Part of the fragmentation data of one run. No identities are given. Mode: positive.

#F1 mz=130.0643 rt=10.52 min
<mz>58.0104 72.0274 84.0976 85.1049 87.0002 91.0856 99.1349 100.0818 101.0910 102.0860 103.1408 112.0515 114.0646 122.1644</mz>
<intensity>5 5 100 12 47 7 13 7 5 74 12 23 6 5</intensity>

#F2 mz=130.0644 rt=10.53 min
<mz>72.0596 84.0946 85.0338 86.0197 87.0746 88.0799 101.0810 102.0664 103.1179 112.1358 113.1005</mz>
<intensity>4 100 25 20 70 3 5 40 12 24 28</intensity>

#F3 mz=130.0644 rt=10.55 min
<mz>86.0988 87.0057 98.0569 99.0069 100.1396 101.0915 103.0892 112.1055 116.9923</mz>
<intensity>26 100 32 16 2 5 4 35 3</intensity>

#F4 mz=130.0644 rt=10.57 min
<mz>84.1144 85.1160 86.0985 87.1034 88.0757 98.1317 98.9985 100.0505 101.0417 102.1351</mz>
<intensity>100 18 19 79 13 23 14 5 7 43</intensity>

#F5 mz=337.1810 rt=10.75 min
<mz>169.0118 183.0142 223.0708 225.1159 237.1009 238.0783 239.1114 251.1042 253.1291 265.1439 279.1779 281.1782 283.1861 285.1915 293.1902 309.2399 319.2184 329.1944 331.2045 332.2197 333.2229 334.2466</mz>
<intensity>17 9 12 12 86 9 29 35 11 18 13 10 12 12 8 9 8 12 93 16 100 11</intensity>

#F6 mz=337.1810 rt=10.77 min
<mz>169.0119 183.0410 223.0578 225.0961 237.1205 238.1044 239.1290 251.1172 253.1705 265.1483 279.1730 281.1927 283.1952 285.1815 293.2177 309.2596 319.2383 329.2217 331.2356 332.2244 333.2484 334.2286</mz>
<intensity>14 8 14 11 78 9 26 34 10 19 13 8 15 12 8 7 8 10 93 16 100 11</intensity>

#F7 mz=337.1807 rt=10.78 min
<mz>169.0187 183.0336 211.0387 223.1071 225.0955 237.1136 238.1253 239.1452 251.1291 253.1469 265.1555 279.1807 281.1685 283.1969 285.1776 293.2028 319.2522 329.2385 331.2542 332.2572 333.2373 334.2586</mz>
<intensity>16 7 7 12 9 75 9 24 36 10 17 11 7 12 12 8 8 11 86 15 100 12</intensity>

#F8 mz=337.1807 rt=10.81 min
<mz>168.9774 182.9958 211.0399 223.0525 225.0824 237.0669 238.1091 239.1161 251.0874 253.1247 265.1698 279.1587 281.1822 283.1427 285.1906 293.1741 319.2436 329.2195 331.2192 332.2094 333.2211 334.2164</mz>
<intensity>15 7 7 12 10 78 11 25 36 11 16 9 8 11 14 8 7 10 91 17 100 13</intensity>

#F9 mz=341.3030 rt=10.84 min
<mz>109.1409 123.1357 125.1544 137.1773 151.1721 161.2073 165.1741 173.0630 179.1405 187.1106 193.2269 201.0978 215.1545 227.2278 229.2892 265.2592 267.3245 277.3098 281.1795 295.2492 309.3364 323.3445</mz>
<intensity>52 51 7 33 17 14 14 8 20 12 7 13 7 10 8 7 62 38 15 11 100 53</intensity>

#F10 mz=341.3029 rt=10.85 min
<mz>109.1391 121.1590 123.1418 125.1558 135.1630 137.1744 151.1644 161.1931 173.1584 179.1741 187.1119 193.1602 201.1493 215.1960 227.2791 229.2604 267.3083 277.3069 281.2607 291.2780 309.3216 323.3300</mz>
<intensity>50 7 39 11 7 28 16 22 8 23 9 7 12 7 7 7 49 35 18 13 100 45</intensity>

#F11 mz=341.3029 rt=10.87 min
<mz>109.1295 111.1425 125.1421 137.1482 151.0891 161.1085 165.1751 173.0725 179.1363 187.0485 201.1302 215.1664 249.2959 267.3025 277.2557 281.2411 285.3280 291.2911 295.2329 298.0665 309.2533 323.2391</mz>
<intensity>26 15 4 20 7 9 4 5 13 6 6 5 10 27 18 10 100 7 4 4 49 24</intensity>

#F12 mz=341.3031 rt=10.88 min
<mz>103.1192 123.1277 137.1602 151.1536 161.1546 173.1184 179.1805 187.1292 193.1847 201.1478 215.1632 227.1876 249.3125 267.3109 277.3001 281.2823 285.3502 286.0726 291.2999 295.2302 309.3350 323.3373</mz>
<intensity>4 19 17 9 9 4 14 5 3 5 6 4 8 28 16 10 100 3 7 4 45 18</intensity>

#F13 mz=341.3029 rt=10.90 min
<mz>103.1204 109.1262 111.1172 123.1073 137.1452 151.1954 161.1415 165.1793 173.1128 179.1580 187.1445 201.1029 215.2455 249.2722 267.2988 277.2635 281.2130 285.3553 291.3054 309.3063 323.3041 341.3056</mz>
<intensity>3 21 14 20 19 7 9 5 5 9 5 5 5 11 24 14 10 100 7 43 21 5</intensity>

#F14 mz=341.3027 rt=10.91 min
<mz>103.1417 109.1304 111.1356 123.1492 137.1474 139.1454 165.1642 173.1567 179.1413 187.0650 193.1752 201.1208 215.1869 249.2859 267.3250 277.2693 281.2346 285.3495 291.2975 295.3091 309.2955 323.2991</mz>
<intensity>3 24 14 20 18 3 5 4 12 5 3 5 4 11 26 14 8 100 5 4 41 15</intensity>

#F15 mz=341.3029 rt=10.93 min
<mz>111.1171 121.1301 123.1350 125.1191 137.1517 151.1817 179.1461 183.2126 187.1738 193.1796 201.2369 212.2027 215.1784 227.2542 267.3011 277.3156 281.2516 291.2860 309.3406 313.2815 323.3148 324.1546</mz>
<intensity>31 7 42 11 30 15 12 6 11 8 8 7 9 9 52 35 10 14 100 9 34 8</intensity>

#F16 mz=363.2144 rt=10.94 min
<mz>121.0973 209.1579 223.1375 225.1807 239.2256 241.1863 249.2297 251.2400 263.2285 267.2655 269.2982 279.2645 281.2714 285.2722 291.2404 297.2758 299.2798 309.3053 315.2971 327.2589 327.9394 345.2750</mz>
<intensity>11 4 5 4 4 8 7 8 5 28 14 7 14 5 17 21 6 59 7 100 4 55</intensity>

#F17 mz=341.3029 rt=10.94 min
<mz>103.1004 109.1207 111.1442 123.1038 125.1155 135.1278 137.1371 151.1434 179.1983 187.1022 201.2112 215.1555 249.3052 267.3124 277.2465 281.2958 285.3533 291.2686 295.3357 309.3226 313.3042 323.3112</mz>
<intensity>4 26 15 20 4 3 18 8 7 5 6 5 11 25 13 3 100 6 4 35 3 19</intensity>

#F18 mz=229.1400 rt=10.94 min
<mz>111.0341 129.0763 144.1381 145.0619 147.0865 169.1813 173.1866 183.1461 185.1173 186.1254 187.1810 193.1700 194.2206 197.0793 201.1148 211.0995 212.1745 214.1991</mz>
<intensity>5 33 3 3 39 3 3 6 4 2 10 10 4 8 8 100 4 4</intensity>

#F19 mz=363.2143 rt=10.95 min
<mz>121.1002 147.1277 201.1469 209.1601 223.1880 225.1613 239.2072 241.2139 249.1946 251.2163 267.2622 269.2690 279.2137 281.2689 285.3512 291.2727 297.2643 299.3052 309.2921 315.2777 327.3232 345.2672</mz>
<intensity>10 4 3 4 7 5 4 8 9 8 31 15 8 15 7 18 22 6 59 7 100 52</intensity>

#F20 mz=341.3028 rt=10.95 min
<mz>109.1109 123.1308 135.0974 137.1325 151.1535 173.2146 179.1248 187.2004 193.2306 201.1668 215.1625 227.2221 229.2720 249.3008 267.3241 277.2576 281.3361 285.3519 291.3513 309.3248 323.3303 324.1987</mz>
<intensity>20 20 3 12 7 3 6 4 3 4 4 4 3 9 23 14 4 100 6 44 18 3</intensity>

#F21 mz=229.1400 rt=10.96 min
<mz>83.0897 129.1046 130.0137 141.0996 144.0746 145.1633 147.0588 169.2045 173.0870 183.0755 185.1906 186.1484 187.1067 193.1900 194.2438 197.0471 199.1957 201.0897 211.1430 212.2240 214.1650</mz>
<intensity>5 41 3 3 3 2 53 6 5 5 5 2 12 13 4 10 2 9 100 11 3</intensity>

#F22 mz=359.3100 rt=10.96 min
<mz>267.3133 291.2885 305.3700 323.3128 327.3115 331.2490 341.3778 342.2798</mz>
<intensity>2 7 3 3 6 2 100 5</intensity>

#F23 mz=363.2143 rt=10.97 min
<mz>121.1178 201.1530 223.2112 225.2183 239.2371 241.2536 249.2438 251.2511 263.2695 267.2728 269.2801 279.2880 281.2763 285.3475 291.2847 297.3138 299.2967 309.3007 315.3235 327.2917 327.9523 345.3431</mz>
<intensity>11 3 4 4 4 7 9 8 5 27 13 7 14 5 17 22 5 58 8 100 4 53</intensity>

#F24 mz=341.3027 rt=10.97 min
<mz>103.1029 109.1235 111.1122 123.1363 125.1458 137.1232 151.1708 179.1457 187.1687 201.0969 211.1886 215.1523 227.1779 249.2951 277.2775 285.3314 291.3474 295.2815 309.2853 313.3142 323.3228 324.3525</mz>
<intensity>3 21 14 17 5 13 7 5 4 5 2 4 3 9 16 100 5 3 38 3 19 2</intensity>

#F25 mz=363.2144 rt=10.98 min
<mz>121.1308 147.1436 223.1830 225.2680 239.2132 241.2154 249.2526 251.2728 263.2384 267.2630 269.2944 273.2559 279.2866 281.2898 285.2905 291.2798 297.3170 299.3037 309.3002 315.2715 327.3179 345.3118</mz>
<intensity>12 4 6 5 4 8 8 7 5 27 16 4 9 15 4 17 21 6 62 6 100 58</intensity>

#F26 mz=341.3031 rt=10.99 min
<mz>109.1210 111.1453 123.1185 125.1612 137.1539 151.1513 165.1895 173.1929 179.2276 187.1598 201.1757 215.2560 227.1421 229.2621 267.2659 277.2753 283.2518 285.3212 285.9404 291.2979 309.3362 323.3315</mz>
<intensity>25 16 22 5 16 6 6 4 4 5 5 4 4 4 28 13 12 100 4 7 40 19</intensity>

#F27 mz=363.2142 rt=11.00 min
<mz>121.1197 147.1373 209.1574 223.1835 225.1562 241.1884 249.2063 251.2502 263.2314 267.2624 269.2566 279.2534 281.2476 285.3225 291.2822 297.2953 299.2682 300.3719 309.2911 315.2476 327.3117 345.2666</mz>
<intensity>9 4 4 5 4 7 9 7 6 30 13 9 15 5 16 22 6 4 57 7 100 57</intensity>

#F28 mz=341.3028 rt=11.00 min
<mz>103.1183 109.1458 111.1171 123.1237 125.1429 137.1490 151.1575 165.1746 173.0135 187.0933 201.0654 215.2198 227.2773 249.2477 267.2995 277.2550 283.2564 285.3500 291.2761 295.2859 309.3044 323.3128</mz>
<intensity>4 25 14 20 4 14 6 5 4 7 4 4 4 11 24 15 9 100 6 5 46 20</intensity>

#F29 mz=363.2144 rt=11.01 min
<mz>121.1041 147.1525 187.1363 223.1494 225.1766 239.2314 241.2115 243.2638 249.2592 251.2256 263.2644 267.2555 269.2688 279.2798 285.1806 291.2591 297.2753 299.3224 309.2964 315.2766 327.3212 345.2900</mz>
<intensity>11 4 4 6 4 5 8 4 9 8 5 27 16 9 5 17 21 7 60 9 100 56</intensity>

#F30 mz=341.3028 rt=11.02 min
<mz>107.1335 165.1571 173.1857 179.2246 187.1500 193.2090 199.0813 201.2046 211.1946 212.2415 215.2347 227.2592 241.2338 243.2454 283.3251 291.3015 296.3423 297.3142 298.2764 309.3698 313.3370 323.3497</mz>
<intensity>3 13 5 7 16 6 3 13 3 3 15 12 4 10 28 14 4 4 4 100 6 50</intensity>

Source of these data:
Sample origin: Homo sapiens
Acquired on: LTQ Orbitrap Velos (Thermo Scientific)
Material: maternal plasma
Project: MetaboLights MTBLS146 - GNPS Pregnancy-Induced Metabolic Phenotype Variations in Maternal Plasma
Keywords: Homo sapiens
Accession: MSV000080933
